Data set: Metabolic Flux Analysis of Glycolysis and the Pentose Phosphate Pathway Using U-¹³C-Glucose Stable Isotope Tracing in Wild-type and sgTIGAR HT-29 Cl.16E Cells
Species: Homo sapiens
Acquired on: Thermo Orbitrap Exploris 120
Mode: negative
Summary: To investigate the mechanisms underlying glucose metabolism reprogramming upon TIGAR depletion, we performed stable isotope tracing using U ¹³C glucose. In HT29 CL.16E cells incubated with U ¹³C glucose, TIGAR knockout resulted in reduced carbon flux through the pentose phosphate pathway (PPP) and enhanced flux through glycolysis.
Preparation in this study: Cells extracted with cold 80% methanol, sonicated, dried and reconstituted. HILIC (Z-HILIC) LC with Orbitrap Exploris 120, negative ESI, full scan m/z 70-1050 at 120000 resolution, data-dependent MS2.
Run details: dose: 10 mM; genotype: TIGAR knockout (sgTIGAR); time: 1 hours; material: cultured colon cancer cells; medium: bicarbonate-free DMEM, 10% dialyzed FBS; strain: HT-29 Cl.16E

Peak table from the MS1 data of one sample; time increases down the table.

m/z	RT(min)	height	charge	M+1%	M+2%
192.0231	5.35	6.6e5	-	-	-
353.0368	5.35	5.6e5	-	-	-
105.0660	5.35	5.4e5	-	-	-
308.0987	5.35	4.9e5	-	-	-
85.0295	5.35	4.4e5	-	-	-
184.9709	5.35	4.3e5	-	-	-
203.0198	5.35	3.2e5	-	-	-
139.9810	5.35	3.1e5	-	-	-
101.0244	5.35	3.0e5	-	-	-
148.0563	5.35	2.8e5	-	-	-
165.0405	5.35	2.6e5	-	-	-
100.0404	5.35	2.5e5	-	-	-
847.1104	5.35	2.3e5	-	-	-
194.9969	5.35	2.2e5	-	-	-
382.1216	5.35	2.2e5	-	-	-
721.1037	5.35	2.2e5	-	-	-
265.1479	5.35	2.2e5	-	-	-
104.0628	5.36	1.4e6	-	-	-
201.0711	5.36	1.2e6	1	13	-
361.0515	5.36	1.0e6	1	18	18
151.0627	5.36	9.4e5	-	-	-
165.9602	5.36	9.2e5	-	-	-
231.0986	5.36	8.1e5	-	-	-
147.0430	5.36	7.8e5	-	-	-
530.0866	5.36	6.9e5	-	-	-
227.9606	5.36	5.6e5	-	-	-
116.0255	5.36	4.6e5	-	-	-
331.0549	5.36	4.4e5	-	-	-
506.0858	5.36	4.0e5	-	-	-
377.0255	5.36	3.5e5	-	-	-
552.0684	5.36	3.4e5	-	-	-
719.0975	5.36	2.8e5	-	-	-
544.0542	5.36	2.5e5	-	-	-
156.9965	5.36	2.4e5	-	-	-
810.1241	5.36	2.4e5	-	-	-
133.0521	5.36	2.4e5	-	-	-
106.0695	5.36	1.8e5	-	-	-
568.0430	5.36	1.8e5	-	-	-
566.0358	5.36	1.8e5	-	-	-
339.0695	5.36	1.5e6	1	15	17
375.0187	5.36	7.7e5	-	-	-
129.0194	5.36	5.9e5	-	-	-
550.0619	5.36	5.6e5	-	-	-
355.0435	5.36	3.0e5	-	-	-
188.0021	5.36	2.9e5	-	-	-
277.9973	5.36	2.3e5	-	-	-
247.9779	5.36	2.3e5	-	-	-
532.0933	5.36	1.8e5	-	-	-
514.0641	5.36	6.1e5	-	-	-
442.0731	5.36	5.1e5	-	-	-
536.0463	5.36	4.4e5	-	-	-
705.0813	5.36	2.8e5	-	-	-
298.1296	5.36	1.8e5	-	-	-
287.9867	5.36	1.7e5	-	-	-
203.0866	5.37	1.8e6	-	-	-
239.0772	5.37	8.4e5	-	-	-
304.0754	5.37	5.2e5	-	-	-
204.0513	5.37	5.1e5	-	-	-
464.0549	5.37	4.7e5	-	-	-
136.0430	5.37	3.9e5	-	-	-
404.5590	5.37	3.9e5	-	-	-
174.9884	5.37	2.2e5	-	-	-
88.9880	5.37	2.0e5	-	-	-
98.9392	5.37	1.9e5	-	-	-
530.0384	5.37	1.8e5	-	-	-
345.0291	5.37	1.5e6	-	-	-
196.0365	5.37	1.3e6	-	-	-
403.5555	5.37	3.9e5	-	-	-
522.0304	5.37	3.7e5	-	-	-
379.1357	5.37	3.5e5	-	-	-
361.0031	5.37	3.3e5	-	-	-
305.0787	5.37	2.8e5	-	-	-
330.0766	5.37	2.5e5	-	-	-
516.0709	5.37	2.5e5	-	-	-
372.9632	5.37	2.4e5	-	-	-
619.0741	5.37	2.1e5	-	-	-
655.0697	5.37	2.0e5	-	-	-
91.0505	5.38	1.0e6	-	-	-
500.0486	5.38	5.6e5	-	-	-
428.0574	5.38	5.3e5	-	-	-
347.0359	5.38	4.4e5	-	-	-
87.0087	5.38	4.2e5	-	-	-
605.0589	5.38	2.5e5	-	-	-
502.0552	5.38	2.4e5	-	-	-
185.0455	5.38	2.0e5	-	-	-
218.0670	5.38	1.0e6	-	-	-
221.0770	5.38	2.9e5	-	-	-
99.9258	5.38	2.6e5	-	-	-
189.0041	5.38	2.1e5	-	-	-
677.0496	5.38	2.1e5	-	-	-
70.0299	5.38	2.0e5	-	-	-
292.0664	5.38	1.9e5	-	-	-
251.9891	5.38	1.9e5	-	-	-
193.0264	5.39	1.7e6	1	23	-
195.0331	5.39	8.1e5	-	-	-
133.0273	5.39	5.6e5	-	-	-
72.0091	5.39	4.0e5	-	-	-
334.0237	5.39	3.1e5	-	-	-
214.0208	5.39	2.9e5	-	-	-
294.9934	5.39	2.7e5	-	-	-
321.9853	5.39	2.5e5	-	-	-
84.9387	5.39	2.5e5	-	-	-
248.9689	5.39	2.4e5	-	-	-
158.9391	5.39	2.3e5	-	-	-
72.9931	5.39	2.0e5	-	-	-
92.0345	5.39	2.0e5	-	-	-
118.0138	5.39	5.5e5	-	-	-
508.0148	5.39	5.3e5	1	19	-
89.0244	5.39	4.5e5	-	-	-
231.9555	5.39	4.5e5	-	-	-
154.9986	5.39	4.2e5	-	-	-
312.0417	5.39	3.0e5	1	25	-
502.0070	5.39	2.5e5	-	-	-
818.0543	5.39	2.3e5	-	-	-
464.0385	5.39	2.2e5	-	-	-
657.0266	5.39	2.1e5	-	-	-
489.0429	5.39	2.0e5	1	36	-
290.0598	5.40	1.1e6	1	31	-
125.9653	5.40	9.5e5	-	-	-
115.9207	5.40	9.4e5	-	-	-
486.0329	5.40	9.2e5	1	23	-
346.9874	5.40	5.3e5	-	-	-
641.0529	5.40	4.8e5	-	-	-
663.0349	5.40	4.4e5	1	29	51
488.0396	5.40	3.6e5	-	-	-
309.0195	5.40	3.5e5	-	-	-
303.0236	5.40	3.3e5	-	-	-
284.0541	5.40	3.1e5	-	-	-
643.0597	5.40	3.0e5	1	37	-
486.0205	5.40	2.1e5	-	-	-
840.0347	5.40	1.8e5	-	-	-
143.9758	5.40	8.8e5	1	14	-
265.0331	5.40	3.2e5	-	-	-
120.0316	5.40	3.1e5	-	-	-
259.0129	5.40	2.2e5	-	-	-
325.0056	5.40	1.9e5	-	-	-
281.2486	5.40	1.9e5	-	-	-
307.1147	5.41	1.2e6	1	13	-
415.9911	5.41	1.8e5	-	-	-
111.0088	5.41	1.4e6	-	-	-
154.0122	5.41	6.4e5	1	9	-
130.0874	5.41	3.9e5	-	-	-
236.0153	5.41	9.1e5	-	-	-
112.0517	5.41	4.8e5	-	-	-
280.1038	5.41	3.7e5	1	12	-
231.0623	5.41	2.0e5	-	-	-
217.0078	5.42	1.6e6	1	7	12
134.8947	5.42	7.3e5	-	-	-
96.9696	5.42	1.9e5	-	-	-
128.0354	5.42	8.3e5	-	-	-
357.1038	5.42	3.7e5	1	16	-
323.0287	5.43	5.2e5	1	10	16
632.2044	5.43	5.2e5	1	30	9
644.2447	5.43	3.0e5	1	16	10
231.0235	5.43	3.0e5	-	-	-
638.2245	5.43	1.7e5	1	21	-
74.0248	5.44	2.2e5	-	-	-
310.0770	5.44	3.4e5	1	10	-
318.0184	5.44	2.8e5	1	13	14
154.0622	5.45	4.3e5	1	7	-
239.0398	5.45	1.9e5	-	-	-
243.0623	5.46	2.3e5	-	-	-
195.9058	5.46	2.3e5	-	-	-
193.0354	5.47	3.6e5	1	7	-
278.0130	5.47	2.0e5	-	-	-
112.0517	5.48	4.5e5	-	-	-
116.9725	5.49	2.7e5	-	-	-
142.0203	5.49	1.8e5	-	-	-
334.1257	5.50	7.0e5	1	13	-
188.0565	5.51	2.3e5	-	-	-
168.9894	5.51	5.9e5	-	-	-
223.0200	5.51	2.8e5	-	-	-
119.9470	5.51	1.8e5	-	-	-
143.9915	5.52	5.8e5	-	-	-
305.0231	5.52	3.8e5	-	-	-
194.9059	5.52	1.5e6	-	-	-
387.0262	5.52	2.9e5	-	-	-
78.9590	5.53	2.5e5	-	-	-
117.0194	5.53	1.7e6	-	-	-
74.0247	5.53	1.8e5	-	-	-
283.0286	5.53	1.8e5	-	-	-
174.0408	5.54	1.1e6	1	8	4
112.0517	5.54	4.2e5	-	-	-
75.0362	5.54	2.5e5	-	-	-
78.9590	5.55	3.1e5	-	-	-
174.0165	5.56	3.1e5	-	-	-
221.0044	5.56	3.0e5	-	-	-
139.0013	5.56	1.9e5	-	-	-
74.0247	5.56	1.7e5	-	-	-
99.0088	5.56	1.3e6	1	6	13
201.9969	5.56	2.1e5	-	-	-
216.9446	5.57	2.3e5	-	-	-
99.0085	5.57	1.1e6	1	7	16
132.0303	5.57	5.9e5	-	-	-
258.0385	5.58	8.6e5	-	-	-
343.0911	5.58	5.8e5	1	11	-
171.0064	5.58	4.4e5	-	-	-
352.0565	5.58	4.3e5	1	19	-
88.0404	5.58	3.5e5	-	-	-
243.0275	5.58	2.9e5	-	-	-
